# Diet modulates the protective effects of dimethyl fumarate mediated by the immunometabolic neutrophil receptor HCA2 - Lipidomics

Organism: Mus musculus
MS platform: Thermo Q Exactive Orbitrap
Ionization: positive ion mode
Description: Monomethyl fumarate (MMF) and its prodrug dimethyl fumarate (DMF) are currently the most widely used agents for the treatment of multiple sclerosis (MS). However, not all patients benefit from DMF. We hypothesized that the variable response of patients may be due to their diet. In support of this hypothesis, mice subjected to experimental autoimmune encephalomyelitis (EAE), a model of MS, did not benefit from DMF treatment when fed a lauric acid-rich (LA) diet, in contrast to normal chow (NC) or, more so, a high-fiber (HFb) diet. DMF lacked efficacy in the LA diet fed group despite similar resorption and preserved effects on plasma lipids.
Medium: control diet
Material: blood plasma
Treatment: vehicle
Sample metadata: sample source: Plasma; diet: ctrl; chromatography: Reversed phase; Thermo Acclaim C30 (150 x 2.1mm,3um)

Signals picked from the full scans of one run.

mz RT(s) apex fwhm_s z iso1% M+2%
764.6402 829 2.7e5 13 1 53 -
889.6397 832 1.5e6 20 1 49 13
756.5913 832 9.5e5 12 1 47 -
639.5719 832 6.0e5 20 1 50 -
615.5714 832 2.3e5 15 - - -
1492.8878 835 7.7e6 15 1 83 37
1487.9334 835 6.7e6 15 1 82 36
1514.8687 835 1.6e6 15 1 92 40
768.9300 835 1.2e6 15 2 87 -
844.6880 835 1.2e6 14 1 56 -
1582.8582 835 7.4e5 15 1 80 39
1515.3709 835 4.5e5 11 - - -
1452.8951 835 4.4e5 12 1 66 57
664.6243 835 3.6e5 11 1 39 -
964.7299 835 2.8e5 11 - - -
1168.2624 835 2.6e5 15 2 184 -
1503.8757 835 2.3e5 11 2 175 -
836.9166 835 2.2e5 14 2 61 -
866.6678 838 2.3e6 16 1 52 -
682.6354 838 1.3e6 14 1 48 12
835.6669 838 7.9e5 19 1 43 -
756.6273 840 6.3e5 58 - - -
691.5305 840 5.3e5 13 1 45 -
649.5180 840 3.7e5 10 1 50 -
629.5130 840 2.9e5 13 1 49 -
776.6185 843 2.8e6 21 1 52 14
780.5924 843 2.4e6 16 1 49 10
667.5288 843 1.7e6 16 1 48 14
830.6076 843 1.5e6 13 1 53 -
693.5445 843 1.2e6 11 1 48 10
805.6806 843 9.4e5 19 1 53 13
1010.7238 843 6.9e5 15 1 66 26
824.5575 843 4.6e5 13 1 47 -
798.6005 843 4.2e5 24 - - -
896.6519 843 4.1e5 21 1 51 -
591.5722 843 3.7e5 19 1 39 -
852.5903 843 3.3e5 16 1 69 -
689.5913 843 2.3e5 13 1 32 -
874.5754 843 2.2e5 13 1 63 -
874.6694 845 1.9e6 23 1 63 -
829.6824 845 6.0e5 16 1 50 -
802.5762 845 5.2e5 13 1 44 -
826.6600 845 4.7e5 20 1 71 -
662.5735 845 3.6e5 16 - - -
688.5892 845 3.1e5 13 - - -
655.5286 845 2.5e5 13 1 52 18
671.5624 845 2.4e5 11 1 41 -
768.5926 848 5.8e5 16 1 54 -
795.6376 850 2.9e6 21 1 45 12
656.6203 850 6.5e5 14 1 39 -
863.6281 850 6.2e5 21 - - -
931.6132 850 2.3e5 21 1 48 -
506.5302 851 1.0e6 11 1 39 -
786.6387 851 5.0e5 18 1 47 -
809.6795 851 2.4e5 18 1 48 -
824.6152 854 2.4e6 18 1 44 -
892.6026 854 6.7e5 22 1 51 14
864.6482 854 3.9e5 19 1 46 -
840.6494 856 3.4e6 24 1 56 15
826.5718 856 2.2e6 23 1 51 -
848.5577 856 1.6e6 15 1 48 17
825.6859 856 1.6e6 21 1 58 15
663.5720 856 7.8e5 13 1 49 -
916.5422 856 7.1e5 13 1 58 -
984.5303 856 5.3e5 13 1 51 18
862.6307 856 4.3e5 15 - - -
1052.5160 856 2.6e5 23 1 65 -
847.6702 856 2.6e5 9 - - -
866.6632 858 3.4e6 18 1 55 19
870.6346 858 2.5e6 13 1 58 -
857.6378 858 6.8e5 15 1 50 -
862.5924 858 6.4e5 15 1 46 -
884.5747 858 4.8e5 18 1 50 -
888.6459 858 4.6e5 13 - - -
938.6224 858 3.8e5 22 1 56 -
878.6612 858 2.6e5 19 1 55 -
877.6856 858 2.3e5 15 - - -
853.6819 858 2.3e5 11 1 43 -
831.6955 861 6.6e5 22 1 58 15
840.6120 861 6.5e5 15 1 58 -
666.6388 863 1.0e6 14 1 45 -
874.2656 863 4.5e5 13 1 86 58
873.2669 863 4.1e5 13 - - -
778.6554 863 3.9e5 12 1 57 -
648.6280 863 2.6e5 8 - - -
1203.8073 863 2.5e5 10 1 61 -
804.6685 863 2.2e5 15 - - -
818.6428 864 2.6e6 45 1 53 15
828.6920 864 1.0e6 14 1 48 -
900.6834 864 8.3e5 22 1 58 26
1181.8236 864 4.2e5 14 1 65 -
796.6689 864 2.4e5 8 1 58 -
782.6047 866 9.0e6 13 1 47 12
569.4321 866 8.9e6 13 1 38 8
531.4769 866 8.4e6 13 1 40 8
822.6357 866 7.7e6 20 1 56 -
1083.9282 866 5.9e6 13 1 71 31
641.5864 866 2.7e6 22 1 50 16
548.4590 866 1.9e6 13 1 41 -
548.4689 866 1.2e6 13 1 43 -
535.4718 866 1.1e6 13 1 36 -
844.6181 866 8.9e5 17 1 45 -
832.6203 866 8.7e5 14 1 52 -
548.4467 866 7.4e5 10 - - -
1099.9019 866 5.5e5 13 1 62 46
894.5553 866 5.1e5 10 1 52 -
401.3407 866 4.0e5 13 - - -
962.5435 866 3.4e5 10 - - -
757.6306 866 3.3e5 52 - - -
690.5074 866 3.0e5 85 1 44 -
589.5309 866 3.0e5 10 - - -
912.6054 866 2.6e5 17 - - -
712.4882 866 2.4e5 55 1 50 -
359.3296 866 2.4e5 11 - - -
591.4946 869 2.2e6 14 1 39 -
576.5345 869 1.6e6 23 1 51 8
663.4527 869 1.0e6 28 1 40 15
492.4411 869 7.7e5 13 1 32 -
744.5900 869 6.5e5 13 1 40 -
479.4090 869 6.5e5 13 - - -
770.6030 869 6.3e5 30 - - -
685.5506 869 6.0e5 119 1 44 -
793.6328 869 4.6e5 14 - - -
1121.9645 869 4.1e5 11 1 67 -
704.5581 869 2.7e5 13 - - -
603.5715 869 2.3e5 11 - - -
821.6498 873 5.3e6 24 - - -
748.6209 873 4.9e6 28 1 47 13
889.6385 873 1.2e6 22 1 49 -
756.5898 873 6.2e5 14 1 43 -
752.6395 873 5.4e5 14 1 49 -
957.6259 873 4.7e5 19 1 53 -
1030.6830 873 2.8e5 12 - - -
1093.5994 873 2.3e5 17 - - -
577.5183 875 7.1e6 15 1 39 8
612.5561 875 4.1e6 15 1 46 11
986.7206 875 3.6e6 12 1 66 23
730.5743 875 1.7e6 17 1 44 -
1147.9813 875 1.7e6 12 1 82 32
640.6234 875 1.2e6 12 1 43 -
1486.9262 875 6.6e5 15 1 51 -
752.5574 875 3.7e5 19 1 47 -
1025.6137 875 3.1e5 19 1 62 -
685.4986 875 3.0e5 11 - - -
1008.7025 875 3.0e5 15 - - -
622.6116 875 2.9e5 12 - - -
667.5268 878 4.5e6 11 1 44 10
665.5862 878 2.3e6 14 1 56 -
850.5702 878 1.7e6 11 - - -
1212.0344 878 1.7e6 11 1 83 -
662.5715 878 1.1e6 14 - - -
633.4851 878 6.8e5 11 1 35 -
816.6103 878 6.4e5 17 1 48 -
838.5922 878 5.3e5 17 1 45 -
972.7335 878 5.0e5 11 - - -
313.2731 878 4.7e5 11 - - -
627.5339 878 4.4e5 11 - - -
852.5775 878 2.8e5 11 - - -
834.6396 878 2.5e5 15 - - -
603.5342 881 1.1e7 11 1 42 10
638.5718 881 8.8e6 11 1 46 10
850.6660 881 7.2e6 27 1 51 -
1239.0529 881 3.0e6 17 - - -
828.5872 881 2.8e6 14 1 55 -
339.2887 881 1.6e6 14 - - -
918.5573 881 6.6e5 11 1 50 -
854.6596 881 5.6e5 31 1 59 -
719.5577 881 4.0e5 8 - - -
987.5478 881 2.4e5 11 - - -
860.5750 881 2.3e5 11 - - -
796.6181 884 1.9e6 17 1 46 -
872.6494 884 1.0e6 24 1 81 -
798.6365 887 6.8e6 16 - - -
1456.2009 887 6.1e6 9 1 91 36
846.6319 887 5.6e6 21 1 54 -
802.5723 887 1.4e6 12 1 69 -
1040.6306 887 8.7e5 30 - - -
820.6170 887 8.2e5 16 - - -
916.6778 887 7.8e5 12 - - -
985.6576 887 4.8e5 19 - - -
1053.6412 887 4.8e5 22 - - -
813.7640 890 7.5e6 16 1 50 14
876.6816 890 7.1e6 19 1 50 12
1648.8426 890 7.1e6 10 1 90 -
813.6205 890 5.0e6 28 - - -
1275.9964 890 4.6e6 13 2 182 -
851.6363 890 3.7e6 19 1 53 19
828.6425 890 3.4e6 19 1 43 14
1593.2648 890 2.8e6 13 1 112 62
1637.3301 890 2.8e6 13 1 126 69
1310.9943 890 2.2e6 13 - - -
1682.3343 890 1.9e6 10 2 211 -
1659.3077 890 1.7e6 13 1 117 97
1643.2775 890 1.6e6 10 - - -
813.8082 890 1.5e6 15 - - -
1281.4780 890 1.4e6 10 - - -
776.5897 890 1.4e6 19 1 55 -
835.7469 890 1.3e6 19 - - -
1619.2799 890 1.2e6 24 1 77 68
718.6084 890 1.2e6 16 1 34 -
